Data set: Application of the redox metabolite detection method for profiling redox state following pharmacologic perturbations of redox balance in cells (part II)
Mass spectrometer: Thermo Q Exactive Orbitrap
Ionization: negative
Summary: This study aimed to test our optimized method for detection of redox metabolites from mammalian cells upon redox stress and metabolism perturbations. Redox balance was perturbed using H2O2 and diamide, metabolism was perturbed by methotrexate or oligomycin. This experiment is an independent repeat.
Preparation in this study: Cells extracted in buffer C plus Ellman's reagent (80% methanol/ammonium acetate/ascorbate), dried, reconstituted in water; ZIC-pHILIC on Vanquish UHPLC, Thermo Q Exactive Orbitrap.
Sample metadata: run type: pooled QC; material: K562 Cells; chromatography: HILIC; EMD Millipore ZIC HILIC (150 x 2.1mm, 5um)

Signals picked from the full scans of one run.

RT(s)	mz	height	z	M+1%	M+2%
322	145.051	4.9e4	-	-	-
322	236.105	4.4e4	-	-	-
322	107.934	4.1e4	-	-	-
322	327.181	3.7e4	-	-	-
322	155.072	3.5e4	-	-	-
322	236.174	3.4e4	-	-	-
322	93.019	3.3e4	-	-	-
322	170.083	3.3e4	-	-	-
322	492.870	2.8e4	-	-	-
322	397.199	2.8e4	-	-	-
322	265.164	2.8e4	-	-	-
322	375.992	2.8e4	-	-	-
322	309.174	2.6e4	-	-	-
322	276.045	2.6e4	-	-	-
324	162.960	1.4e5	-	-	-
324	272.019	8.6e4	-	-	-
324	146.047	6.5e4	-	-	-
324	148.052	5.4e4	-	-	-
324	298.157	4.4e4	-	-	-
324	249.171	4.3e4	-	-	-
324	225.186	4.0e4	-	-	-
324	131.085	3.9e4	-	-	-
324	381.204	3.7e4	-	-	-
324	217.036	3.6e4	-	-	-
324	295.228	3.3e4	-	-	-
324	229.084	2.9e4	-	-	-
324	228.089	2.8e4	-	-	-
324	251.165	2.7e4	-	-	-
324	334.035	2.7e4	-	-	-
326	89.034	1.3e5	-	-	-
326	204.914	1.2e5	-	-	-
326	89.016	1.2e5	-	-	-
326	72.993	8.6e4	-	-	-
326	184.938	5.8e4	-	-	-
326	310.878	4.8e4	-	-	-
326	245.031	4.7e4	-	-	-
326	146.073	4.5e4	-	-	-
326	267.233	4.2e4	-	-	-
326	197.058	4.0e4	-	-	-
326	227.129	3.9e4	-	-	-
326	166.062	3.7e4	-	-	-
326	283.256	3.6e4	-	-	-
326	242.104	3.6e4	-	-	-
326	255.136	3.3e4	-	-	-
326	268.925	3.0e4	-	-	-
326	699.483	2.8e4	-	-	-
326	240.089	2.8e4	-	-	-
326	226.084	2.8e4	-	-	-
326	239.067	2.7e4	-	-	-
326	490.875	2.7e4	-	-	-
328	294.904	1.3e5	-	-	-
328	185.118	6.7e4	-	-	-
328	294.135	5.1e4	-	-	-
328	137.987	4.3e4	-	-	-
328	328.926	4.2e4	-	-	-
328	250.037	3.9e4	-	-	-
328	226.110	3.8e4	-	-	-
328	250.948	3.6e4	-	-	-
328	172.106	3.2e4	-	-	-
328	328.880	3.1e4	-	-	-
328	224.916	2.8e4	-	-	-
328	234.150	2.7e4	-	-	-
328	319.599	2.7e4	-	-	-
330	312.012	1.0e5	-	-	-
330	417.976	3.5e4	-	-	-
330	290.903	2.8e4	-	-	-
331	244.906	8.5e4	-	-	-
331	334.897	7.5e4	-	-	-
331	103.040	6.9e4	-	-	-
331	127.077	5.6e4	-	-	-
331	105.019	5.3e4	-	-	-
331	182.010	4.7e4	-	-	-
331	113.061	4.4e4	-	-	-
331	121.041	4.3e4	-	-	-
331	144.976	3.9e4	-	-	-
331	184.063	3.8e4	-	-	-
331	225.150	3.7e4	-	-	-
331	211.134	3.7e4	-	-	-
331	111.020	3.7e4	-	-	-
331	191.108	3.4e4	-	-	-
331	116.026	3.1e4	-	-	-
331	149.061	3.0e4	-	-	-
331	194.083	2.9e4	-	-	-
331	154.062	2.7e4	-	-	-
333	159.031	3.5e4	-	-	-
333	140.966	3.4e4	-	-	-
333	173.119	3.0e4	-	-	-
333	158.944	3.0e4	-	-	-
333	119.062	2.8e4	-	-	-
333	127.040	2.8e4	-	-	-
333	172.971	2.7e4	-	-	-
334	222.915	7.6e4	-	-	-
335	206.047	1.4e5	-	-	-
335	132.032	4.7e4	-	-	-
335	213.982	3.2e4	-	-	-
335	210.986	3.0e4	-	-	-
335	203.094	2.9e4	-	-	-
335	158.047	2.8e4	-	-	-
336	377.984	5.8e4	-	-	-
337	246.930	4.4e4	-	-	-
